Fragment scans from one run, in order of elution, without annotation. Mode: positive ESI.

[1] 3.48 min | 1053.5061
(400.210,100); (725.435,59); (370.197,57); (363.068,52); (726.438,51); (717.411,44); (695.421,43); (1051.558,33); (378.225,31); (398.190,29); (348.211,27); (633.280,26); (703.448,26); (546.761,25); (573.247,25); (308.224,24); (627.167,23); (376.213,22); (581.517,22); (803.335,22); (885.062,22); (306.045,21); (132.988,20); (553.317,20); (907.331,20); (416.188,20); (443.110,20); (491.217,20)

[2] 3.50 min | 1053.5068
(370.195,100); (443.111,67); (717.399,55); (371.197,50); (728.358,41); (410.136,40); (400.205,39); (725.429,39); (1050.591,39); (266.008,31); (733.375,31); (348.207,29); (420.101,28); (518.211,28); (760.363,27); (918.957,27); (409.239,26); (296.130,25); (627.340,25); (747.411,25); (231.203,25); (364.061,25); (511.107,25); (624.329,25); (731.828,25); (581.833,24); (363.106,24); (419.089,24)

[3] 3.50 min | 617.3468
(348.216,100); (330.204,38); (349.215,25); (292.190,22); (331.208,11); (473.364,10); (347.173,9); (151.151,7); (228.049,6); (362.200,6); (418.327,6); (472.365,5); (350.222,5); (369.170,5); (305.095,5); (316.076,5); (474.261,5); (191.125,5); (194.116,5); (365.844,5); (602.315,5); (615.255,5); (316.147,5); (233.213,5); (269.126,5); (109.099,5); (269.250,5); (400.207,4)

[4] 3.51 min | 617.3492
(348.214,100); (349.216,25); (292.188,23); (330.203,18); (472.360,7); (331.208,6)

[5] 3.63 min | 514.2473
(496.289,100); (299.194,65); (478.283,58); (497.290,49); (164.111,20); (300.195,20); (100.111,17); (153.128,14); (171.125,14); (479.287,14); (302.157,12); (292.196,12); (256.161,11); (498.299,9); (364.225,9); (159.122,9); (435.763,9); (195.134,8); (146.118,8); (418.236,8); (116.064,8); (170.161,8); (434.293,8); (495.758,8); (225.122,8); (306.148,8); (467.899,8); (219.151,8)

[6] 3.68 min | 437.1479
(435.284,100); (434.287,92); (374.275,73); (392.317,55); (114.090,50); (376.271,49); (143.105,48); (213.992,45); (338.148,44); (434.226,44); (132.104,43); (314.151,42); (95.089,41); (153.062,40); (306.138,40); (426.136,40); (131.131,39); (137.070,39); (304.174,39); (320.110,39); (435.207,39); (163.079,38); (378.180,37); (177.039,36); (405.163,36); (421.316,36); (319.228,35); (300.187,34)

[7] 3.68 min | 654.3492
(508.356,100); (509.364,97); (437.193,82); (177.069,39); (438.190,38); (229.059,36); (228.133,33); (295.144,32); (116.084,31); (281.193,30); (309.244,30); (335.199,30); (444.889,30); (252.086,28); (222.110,28); (304.119,28); (159.117,27); (262.112,27); (395.229,27); (293.179,27); (377.167,27); (393.218,27); (491.369,27); (622.276,27); (301.201,26); (408.896,26); (515.067,26); (341.210,25)

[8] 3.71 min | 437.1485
(435.288,100); (434.292,55); (189.092,26); (221.884,26); (234.128,25); (417.308,25); (374.269,24); (167.067,22); (129.990,20); (392.856,20); (136.043,20); (375.115,20); (226.071,19); (317.939,19); (146.099,19); (298.016,19); (322.207,18); (211.093,18); (303.110,18); (398.142,18); (372.246,17); (177.109,17); (364.802,17); (378.242,17); (259.096,17); (359.256,17); (434.352,17); (357.170,16)

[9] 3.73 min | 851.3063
(437.193,100); (438.200,29); (434.290,12); (654.420,9); (374.277,9); (211.176,8); (164.105,7); (578.847,7); (585.717,7); (273.139,7); (417.271,7); (575.133,7); (412.392,7); (807.347,7); (849.459,6); (152.126,6); (439.198,6); (624.234,6); (676.913,6); (455.197,5); (712.792,5); (778.247,5); (407.257,5); (132.983,5); (268.053,5); (748.335,5); (848.493,5)

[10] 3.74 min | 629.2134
(486.378,100); (432.350,26); (144.104,21); (450.357,18); (468.364,16); (487.378,11); (547.257,10); (486.465,9); (565.275,9); (254.166,8); (111.002,8); (137.134,8); (433.377,8); (469.364,8); (303.117,7); (233.225,7); (349.176,7); (452.205,7); (494.285,7); (518.265,7); (519.258,7); (510.274,7); (287.015,6); (438.232,6); (536.236,6); (144.129,6); (217.200,6); (293.176,6)

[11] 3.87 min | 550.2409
(478.277,100); (364.210,62); (380.168,56); (308.146,34); (479.282,29); (309.149,28); (365.216,24); (281.096,22); (324.142,22); (328.191,22); (138.054,19); (346.203,19); (194.078,18); (381.173,16); (227.090,14); (267.155,14); (322.124,14); (249.151,14); (532.294,13); (532.791,12); (155.062,12); (461.270,12); (473.182,12); (195.090,11); (397.166,11); (460.277,11); (264.174,11); (278.213,11)

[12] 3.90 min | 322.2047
(179.180,100); (114.055,41); (116.071,40); (109.099,38); (266.215,34); (267.223,28); (95.083,27); (207.172,27); (259.051,25); (177.093,24); (276.228,24); (263.164,23); (208.171,23); (223.169,23); (281.174,22); (228.058,22); (230.873,21); (178.892,21); (297.927,21); (319.223,21); (152.148,20); (319.364,20); (91.055,20); (168.105,19); (192.034,19); (320.294,19); (302.259,19); (303.187,19)

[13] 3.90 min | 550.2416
(478.276,100); (308.141,64); (364.208,60); (479.296,58); (378.152,38); (346.196,32); (267.159,31); (249.154,27); (324.136,27); (311.259,24); (437.256,23); (442.288,23); (543.308,23); (547.350,23); (156.075,22); (267.184,21); (306.198,21); (478.346,21); (472.105,21); (328.190,20); (194.079,20); (283.082,20); (300.204,20); (231.130,19); (293.176,19); (548.259,19); (142.119,18); (154.083,18)

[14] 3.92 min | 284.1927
(116.070,100); (167.144,24); (141.165,8); (117.074,8); (265.252,7); (168.148,7); (247.176,6); (252.092,5); (282.099,5); (169.159,4); (194.063,4); (163.911,4); (238.215,4); (262.154,4)

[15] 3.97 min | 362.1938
(344.220,100); (345.223,24); (346.228,4)

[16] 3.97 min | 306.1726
(263.161,100); (209.148,96); (172.030,51); (304.230,50); (165.049,46); (138.054,43); (193.963,43); (138.074,42); (238.105,42); (194.906,40); (257.242,39); (284.137,39); (135.116,39); (173.133,38); (108.083,35); (131.154,35); (283.095,34); (230.250,33); (252.142,33); (263.902,33); (263.121,32); (163.147,31); (185.127,31); (304.191,31); (304.257,30); (85.042,29); (217.191,29); (175.149,28)

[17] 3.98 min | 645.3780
(362.228,100); (344.217,30); (345.220,20); (363.236,18); (306.205,13); (164.034,9); (316.224,5); (362.135,5); (138.057,5)

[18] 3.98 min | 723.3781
(384.211,100); (160.031,25); (385.208,15); (322.233,11); (161.040,8); (386.221,8); (646.322,8); (704.451,7); (258.091,7); (538.735,7); (691.355,7); (402.229,7); (641.374,7); (206.109,6); (541.722,6); (339.148,6); (379.198,6); (551.266,6); (720.364,6); (322.989,6); (551.775,6); (555.745,6); (119.089,6); (377.182,6); (480.290,6); (565.217,6); (327.118,5); (382.203,5)

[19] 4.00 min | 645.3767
(362.231,100); (344.219,45); (363.233,29); (306.203,12); (345.222,10); (307.202,10); (138.053,6); (364.234,5)

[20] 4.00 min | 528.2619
(510.302,100); (322.238,42); (511.310,34); (492.294,27); (153.127,22); (302.157,20); (210.045,17); (115.057,15); (360.183,15); (323.241,14); (512.311,13); (202.076,12); (378.196,11); (125.966,11); (116.071,10); (510.220,10); (350.203,9); (493.299,9); (349.210,9); (384.217,9); (224.175,9); (459.157,8); (189.169,8); (207.190,8); (229.057,8); (264.071,8); (289.095,8); (316.214,8)

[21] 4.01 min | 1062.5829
(384.212,100); (723.450,45); (385.216,27); (724.455,20); (160.035,10); (362.228,7); (745.442,6); (746.436,5); (745.407,5); (389.129,5); (430.303,4); (606.393,4)

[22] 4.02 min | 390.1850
(330.204,100); (322.240,20); (149.022,16); (350.211,16); (378.196,12); (341.208,12); (331.208,11); (323.242,10); (328.184,10); (359.217,10); (109.099,9); (377.160,9); (349.188,9); (332.203,7); (376.156,7); (271.169,7); (189.169,7); (349.697,7); (355.195,7); (333.678,6); (279.994,6); (388.174,6); (344.231,6); (351.246,6); (116.073,6); (164.034,6); (224.110,6); (340.182,6)

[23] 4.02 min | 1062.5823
(384.214,100); (723.452,47); (385.214,30); (724.456,22); (362.229,12); (725.464,8); (386.224,8); (160.033,7); (745.438,7); (389.123,6); (378.205,6); (390.238,5); (746.441,5); (383.675,5); (689.408,5); (344.217,5); (1057.758,4); (367.261,4); (718.437,4); (778.275,4); (216.070,4); (498.252,4); (555.248,4); (759.918,4); (821.884,4)

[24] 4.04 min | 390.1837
(330.204,100); (331.209,32); (164.031,22); (349.697,15); (322.235,13); (149.023,13); (293.177,11); (341.212,11); (350.210,10); (332.209,9); (341.709,9); (346.203,8); (359.180,8); (150.093,8); (388.244,7); (344.323,7); (369.261,7); (255.121,7); (304.234,7); (384.209,7); (116.072,6); (138.020,6); (297.230,6); (306.062,6); (358.208,6); (328.141,6); (372.292,6); (137.094,6)

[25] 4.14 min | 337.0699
(299.157,100); (97.065,68); (322.233,68); (322.100,64); (313.189,63); (323.691,61); (335.222,60); (317.691,57); (180.118,55); (289.170,52); (320.224,52); (239.209,50); (168.182,49); (245.134,49); (88.091,48); (95.084,45); (292.227,45); (325.691,45); (214.053,44); (114.052,42); (262.202,42)

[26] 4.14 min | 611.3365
(328.185,100); (329.188,16); (306.207,11); (591.399,9); (295.168,8); (159.082,8); (328.101,7); (550.053,7); (194.077,7); (328.242,7); (325.237,7); (475.400,7); (383.180,6); (452.145,6); (540.265,6); (324.131,6); (502.894,6); (284.234,6); (331.222,6); (549.218,6); (116.073,6); (326.244,6); (567.259,6); (330.192,4)

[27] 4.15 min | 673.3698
(390.225,100); (330.207,28); (391.229,22); (671.281,12); (331.210,8); (389.268,8); (419.297,8); (117.076,8); (306.202,8); (392.228,8); (229.069,8); (486.158,8); (259.138,8); (591.218,8); (248.143,7); (593.234,7); (329.104,7); (510.184,7); (164.029,7); (656.329,7); (212.105,7); (276.119,7); (306.124,7); (443.217,7); (165.161,7); (340.230,7); (591.392,7); (356.294,7)

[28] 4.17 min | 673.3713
(390.225,100); (330.206,39); (306.212,13); (391.233,13); (331.206,12); (328.186,9); (617.372,9); (521.748,9); (516.201,9); (178.081,8); (337.107,8); (268.085,8); (194.160,8); (595.419,8); (259.125,7); (444.738,7); (547.796,7); (498.793,7); (308.225,7); (363.218,7); (603.784,7); (394.091,7); (232.096,7); (331.240,7); (362.229,7); (375.234,7); (170.120,7); (671.250,7)

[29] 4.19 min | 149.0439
(135.104,100); (132.005,47); (120.083,38); (105.032,33); (130.894,23); (122.088,22); (117.074,22); (136.117,21); (108.079,21); (133.958,19); (130.967,19); (102.089,19); (125.016,19); (142.117,19); (111.090,18); (120.059,18); (105.070,17); (134.099,17); (141.139,16)

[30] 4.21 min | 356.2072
(296.221,100); (297.231,22); (116.071,17); (336.256,16); (314.227,11); (181.158,11); (142.090,10); (349.685,9); (185.048,9); (338.233,9); (181.185,9); (205.059,9); (291.186,8); (110.105,8); (164.150,8); (183.100,8); (337.147,8); (83.062,8); (298.221,8); (278.216,7); (209.050,7); (341.188,7); (337.257,6); (298.046,5)

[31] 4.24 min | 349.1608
(306.204,100); (307.208,21); (284.221,10); (260.096,8); (310.127,7); (329.215,7); (322.174,7); (133.102,6); (184.038,6); (309.216,6); (341.225,6); (290.067,6); (138.020,6); (312.200,5); (209.191,5); (277.164,5); (347.253,5); (319.228,5); (292.161,5); (279.089,5); (309.258,5); (308.213,4); (347.217,4)

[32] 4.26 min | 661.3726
(378.227,100); (337.107,38); (379.228,35); (318.206,32); (308.227,13); (383.207,12); (390.228,12); (340.182,11); (644.224,11); (324.263,10); (379.043,10); (328.187,10); (345.246,9); (348.165,9); (382.203,9); (359.210,9); (518.748,9); (138.060,9); (506.196,9); (634.349,9); (376.294,9); (391.201,9); (434.385,9); (305.171,8); (306.194,8); (566.273,8); (658.272,8); (337.165,8)

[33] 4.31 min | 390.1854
(330.204,100); (331.204,15); (164.033,8); (330.250,5); (116.070,5); (308.221,4); (165.165,4)

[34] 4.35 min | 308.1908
(306.202,100); (116.071,48); (109.101,29); (165.164,26); (123.118,19); (175.146,17); (193.159,15); (114.055,14); (252.162,14); (286.014,14); (213.131,13); (137.132,12); (214.041,12); (277.011,12); (95.085,11); (306.161,11); (115.061,11); (143.053,11); (226.147,11); (181.043,11); (281.126,10); (278.112,10); (223.873,10); (293.209,10); (306.127,10); (191.135,9); (250.111,9); (160.079,9)

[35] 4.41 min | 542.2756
(524.317,100); (525.330,38); (526.317,18); (152.069,17); (140.962,14); (506.314,14); (292.224,13); (507.319,13); (302.165,13); (300.144,11); (236.205,11); (205.162,10); (252.130,10); (525.162,10); (524.403,9); (301.097,9); (434.298,9); (503.693,9); (321.254,8); (435.888,8); (458.232,8); (480.475,8); (182.123,8); (201.127,8); (313.139,8); (397.264,8); (540.394,8); (223.174,7)

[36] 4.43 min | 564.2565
(378.221,100); (492.295,80); (493.297,63); (380.173,58); (308.150,47); (194.080,35); (474.281,29); (381.174,24); (324.138,23); (379.234,23); (281.098,23); (138.052,20); (252.119,19); (196.032,19); (322.124,19); (227.097,19); (250.107,18); (360.207,17); (523.211,16); (479.080,16); (361.232,15); (309.151,15); (451.171,15); (412.160,14); (441.328,14); (325.273,14); (362.925,14); (421.216,14)

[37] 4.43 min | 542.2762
(524.320,100); (525.323,46); (506.308,25); (320.218,11); (507.313,11); (526.327,10); (300.145,9); (167.142,8); (302.157,7); (114.054,7); (168.142,6); (450.286,6); (115.074,5); (230.137,5); (154.085,5); (292.225,4); (338.228,4)

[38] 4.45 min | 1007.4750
(917.120,100); (866.223,97); (767.206,93); (828.597,86); (462.325,81); (574.326,80); (325.974,78); (551.322,78); (586.302,76); (910.547,76); (869.523,75); (671.394,71); (827.286,71); (362.920,70); (525.316,70); (870.427,70); (925.351,68); (453.342,66); (844.479,66); (879.124,66); (951.061,66); (1004.263,66); (660.760,64); (712.939,64); (752.415,64); (801.178,64); (356.031,63); (363.893,63)

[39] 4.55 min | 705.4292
(364.247,100); (365.247,25); (522.382,23); (523.380,16); (346.236,8); (294.252,6); (267.194,6); (165.164,5); (155.105,5); (268.201,5); (362.236,5); (183.172,5); (275.234,4); (524.383,4); (293.255,4); (632.310,4)

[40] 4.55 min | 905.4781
(564.314,100); (565.317,25); (566.318,12); (492.291,8); (380.169,7)

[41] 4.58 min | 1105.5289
(564.313,100); (565.316,26); (566.321,19); (586.291,6); (524.315,6); (355.096,5); (492.308,5); (924.194,5); (272.181,5); (565.491,5); (440.084,5); (493.297,4); (342.272,4); (587.298,4); (302.171,4); (732.384,4); (570.259,4); (1083.656,4)

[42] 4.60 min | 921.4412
(580.273,100); (508.253,98); (586.290,76); (412.195,65); (386.232,64); (749.458,54); (581.289,45); (395.189,44); (210.043,39); (585.230,39); (462.102,39); (881.951,37); (494.195,36); (825.839,36); (746.961,35); (908.836,35); (342.265,35); (413.208,35); (430.211,35); (856.553,35); (403.214,34); (564.304,34); (363.051,33); (877.732,33); (893.070,33); (750.887,32); (356.184,31); (398.157,31)

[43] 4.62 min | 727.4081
(386.229,100); (160.033,41); (724.430,22); (387.228,18); (725.441,14); (544.360,13); (610.355,12); (386.269,12); (503.254,9); (146.113,9); (388.228,9); (685.660,8); (325.270,8); (527.260,8); (365.254,8); (428.129,8); (652.440,8); (654.830,8); (383.214,7); (290.853,7); (517.253,7); (563.383,7); (708.477,7); (440.230,7); (342.263,7); (657.852,7); (331.107,7); (387.115,7)

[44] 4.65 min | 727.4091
(386.227,100); (387.228,40); (724.428,21); (160.036,15); (240.015,11); (342.265,9); (708.478,9); (610.360,8); (212.055,7); (707.481,7); (364.241,7); (269.203,6); (405.279,6); (434.294,6); (386.180,6); (551.824,6); (312.119,6); (214.079,6); (611.355,6); (116.071,5); (724.498,5); (214.178,5); (400.152,5); (414.256,5); (386.391,5); (683.334,5); (311.144,5); (339.156,5)

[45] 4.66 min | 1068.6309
(386.227,100); (727.477,77); (387.227,34); (728.489,29); (729.498,12); (388.237,11); (724.429,11); (722.455,10); (725.422,9); (644.177,8); (364.247,8); (343.201,8); (666.459,8); (949.552,8); (722.495,8); (749.450,7); (729.367,7); (728.578,7); (381.215,7); (724.493,7); (126.086,7); (160.034,7); (750.468,7); (738.379,6); (651.170,6); (349.041,6); (570.261,6); (862.479,6)

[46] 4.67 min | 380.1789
(361.237,100); (378.225,25); (370.239,24); (361.742,22); (342.198,20); (209.196,16); (362.230,14); (269.088,13); (210.045,13); (342.254,13); (144.101,13); (360.201,12); (154.017,12); (372.236,10); (170.107,9); (278.255,9); (352.727,9); (136.009,8); (325.257,8); (363.730,8); (175.152,8); (116.071,8); (307.103,8); (352.227,8); (151.998,7); (222.162,7); (246.057,7); (324.249,7)

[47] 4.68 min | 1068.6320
(386.228,100); (727.478,54); (728.492,35); (387.230,20); (724.450,15); (388.231,14); (729.507,14); (724.414,8); (725.499,8); (424.138,8); (725.422,8); (644.016,7); (749.455,7); (427.262,7); (743.519,7); (751.460,7); (389.121,7); (457.159,7); (326.114,7); (557.341,7); (666.436,7); (330.129,6); (390.269,6); (544.081,6); (710.386,6); (750.806,6); (878.458,6); (565.316,6)

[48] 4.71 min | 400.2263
(382.258,100); (383.261,29); (188.087,19); (361.742,15); (361.231,15); (398.227,14); (344.221,13); (264.236,12); (186.077,10); (363.180,9); (173.083,9); (376.232,9); (228.247,8); (292.232,8); (310.246,8); (352.249,8); (331.696,8); (397.181,8); (344.824,8); (238.126,7); (339.055,7); (111.113,7); (325.213,7); (362.198,7); (119.095,7); (282.245,7); (318.169,7); (356.710,7)

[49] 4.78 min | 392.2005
(132.102,100); (170.018,82); (352.234,81); (286.924,78); (337.684,77); (150.025,74); (331.243,74); (390.232,71); (224.198,70); (308.226,70); (367.168,70); (377.352,69); (218.927,66); (127.109,64); (303.110,64); (311.947,64); (167.040,62); (364.296,62); (149.022,60); (340.049,60); (237.231,59); (296.304,59); (317.162,58); (347.126,58); (106.071,56); (371.209,56); (60.065,55); (165.166,55)

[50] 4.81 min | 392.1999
(149.025,100); (382.257,98); (390.253,77); (269.958,56); (311.174,56); (182.059,54); (218.930,50); (191.179,49); (329.013,47); (149.066,46); (167.036,45); (257.024,45); (222.115,44); (278.172,44); (327.935,44); (294.263,43); (330.881,43); (357.176,43); (363.290,42); (389.754,42); (279.168,41); (321.207,40); (330.371,40); (374.713,40); (209.193,39); (227.094,39); (269.161,39); (351.715,39)

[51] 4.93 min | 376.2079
(164.108,100); (346.235,44); (347.240,25); (222.100,18); (237.126,16); (335.173,16); (374.233,16); (293.908,15); (107.967,15); (335.237,13); (255.238,12); (330.107,12); (374.203,12); (313.254,11); (204.100,11); (250.855,11); (315.184,11); (356.661,11); (123.082,11); (154.085,11); (346.296,11); (356.188,11); (322.124,10); (355.179,10); (135.084,10); (198.149,10); (292.858,10); (241.049,10)

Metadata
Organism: Cyanobacteria
Instrument: maXis
Preparation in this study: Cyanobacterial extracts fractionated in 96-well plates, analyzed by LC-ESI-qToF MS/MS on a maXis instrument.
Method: LC-ESI-qToF MS/MS, maXis
Dataset: Cyanobacteria
